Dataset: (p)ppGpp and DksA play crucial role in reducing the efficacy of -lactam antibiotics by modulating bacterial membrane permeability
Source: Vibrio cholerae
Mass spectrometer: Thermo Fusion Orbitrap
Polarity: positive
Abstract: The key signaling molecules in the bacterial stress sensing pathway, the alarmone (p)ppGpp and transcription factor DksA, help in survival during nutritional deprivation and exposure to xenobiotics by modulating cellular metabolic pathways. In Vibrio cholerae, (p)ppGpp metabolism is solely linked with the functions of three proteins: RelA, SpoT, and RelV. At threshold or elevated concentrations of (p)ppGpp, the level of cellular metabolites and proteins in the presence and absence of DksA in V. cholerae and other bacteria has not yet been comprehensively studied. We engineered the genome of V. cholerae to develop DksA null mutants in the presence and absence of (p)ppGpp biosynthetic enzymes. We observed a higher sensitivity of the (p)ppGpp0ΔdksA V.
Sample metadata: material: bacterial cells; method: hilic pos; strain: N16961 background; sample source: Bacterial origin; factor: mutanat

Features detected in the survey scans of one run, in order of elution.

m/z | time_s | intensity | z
742.9672 | 437 | 5.7e4 | -
584.9432 | 437 | 5.7e4 | -
722.9423 | 437 | 5.3e4 | -
842.9354 | 437 | 5.1e4 | -
543.9415 | 437 | 5.1e4 | -
768.4396 | 437 | 5.1e4 | -
432.9218 | 437 | 5.0e4 | -
645.4346 | 437 | 5.0e4 | 2
502.9403 | 437 | 4.7e4 | -
686.4364 | 437 | 4.7e4 | -
794.9238 | 437 | 4.6e4 | -
492.9427 | 437 | 4.6e4 | -
502.9714 | 437 | 4.3e4 | -
868.9605 | 437 | 4.1e4 | -
809.4408 | 437 | 3.6e4 | 2
630.9174 | 437 | 3.2e4 | -
712.9204 | 437 | 3.2e4 | -
328.9361 | 437 | 2.3e4 | -
824.9712 | 437 | 2.2e4 | -
797.4607 | 438 | 7.2e4 | 2
931.9441 | 438 | 7.0e4 | -
789.9511 | 438 | 6.6e4 | -
666.9460 | 438 | 6.3e4 | -
830.9519 | 438 | 5.7e4 | -
924.9385 | 438 | 5.2e4 | -
410.9570 | 438 | 5.0e4 | -
328.9543 | 438 | 4.7e4 | -
696.4685 | 438 | 4.6e4 | -
871.9539 | 438 | 4.3e4 | -
649.9517 | 438 | 4.3e4 | -
912.9558 | 438 | 3.7e4 | -
105.0041 | 438 | 3.4e4 | -
555.0000 | 438 | 3.3e4 | -
763.9441 | 438 | 3.2e4 | -
322.9702 | 438 | 3.1e4 | -
482.9429 | 438 | 2.9e4 | -
269.2591 | 438 | 2.9e4 | -
502.9967 | 438 | 2.6e4 | -
879.4629 | 440 | 6.6e4 | -
106.9966 | 440 | 5.9e4 | -
268.9465 | 440 | 5.9e4 | -
458.9705 | 440 | 5.6e4 | -
941.9769 | 440 | 5.1e4 | -
268.7403 | 440 | 4.8e4 | -
492.9600 | 440 | 4.6e4 | -
920.4650 | 440 | 4.6e4 | -
567.9486 | 440 | 4.4e4 | -
982.9790 | 440 | 4.0e4 | -
486.9767 | 440 | 4.0e4 | -
186.9649 | 440 | 3.9e4 | -
614.4662 | 440 | 3.8e4 | -
598.9903 | 440 | 3.8e4 | -
573.4643 | 440 | 3.7e4 | -
469.4481 | 440 | 3.5e4 | -
553.9740 | 440 | 3.0e4 | -
772.9563 | 440 | 2.3e4 | -
555.9675 | 442 | 6.8e4 | -
637.9712 | 442 | 6.2e4 | -
590.0030 | 442 | 5.7e4 | -
713.5097 | 442 | 5.6e4 | -
568.9795 | 442 | 4.5e4 | -
404.9731 | 442 | 4.3e4 | -
737.4707 | 442 | 4.1e4 | 2
719.9748 | 442 | 4.0e4 | -
819.4736 | 442 | 3.8e4 | -
270.9776 | 442 | 3.6e4 | -
351.0831 | 442 | 3.3e4 | -
527.9782 | 442 | 3.3e4 | -
813.9573 | 442 | 2.4e4 | -
838.4623 | 444 | 7.1e4 | -
795.5121 | 444 | 6.7e4 | -
766.4911 | 444 | 6.7e4 | -
877.0144 | 444 | 6.4e4 | 2
900.9757 | 444 | 6.2e4 | -
467.1023 | 444 | 6.1e4 | -
187.6767 | 444 | 4.4e4 | -
187.0198 | 444 | 4.1e4 | -
269.2558 | 444 | 4.1e4 | -
966.5269 | 444 | 4.1e4 | -
731.9557 | 444 | 3.3e4 | -
860.4750 | 444 | 3.2e4 | -
953.9583 | 444 | 2.9e4 | -
625.9894 | 444 | 2.8e4 | -
505.9830 | 444 | 2.6e4 | -
187.1458 | 444 | 2.5e4 | -
918.0160 | 445 | 5.9e4 | -
978.5078 | 445 | 5.2e4 | -
215.1254 | 445 | 4.5e4 | -
889.4967 | 445 | 4.4e4 | -
186.9634 | 445 | 4.2e4 | -
970.9974 | 447 | 6.5e4 | -
949.4865 | 447 | 5.6e4 | -
908.9856 | 447 | 4.6e4 | -
874.9689 | 447 | 4.3e4 | -
655.4672 | 447 | 3.8e4 | -
574.9631 | 447 | 3.6e4 | -
104.9792 | 447 | 3.4e4 | -
185.1149 | 447 | 2.8e4 | -
535.4770 | 449 | 6.4e4 | -
833.9664 | 449 | 5.7e4 | -
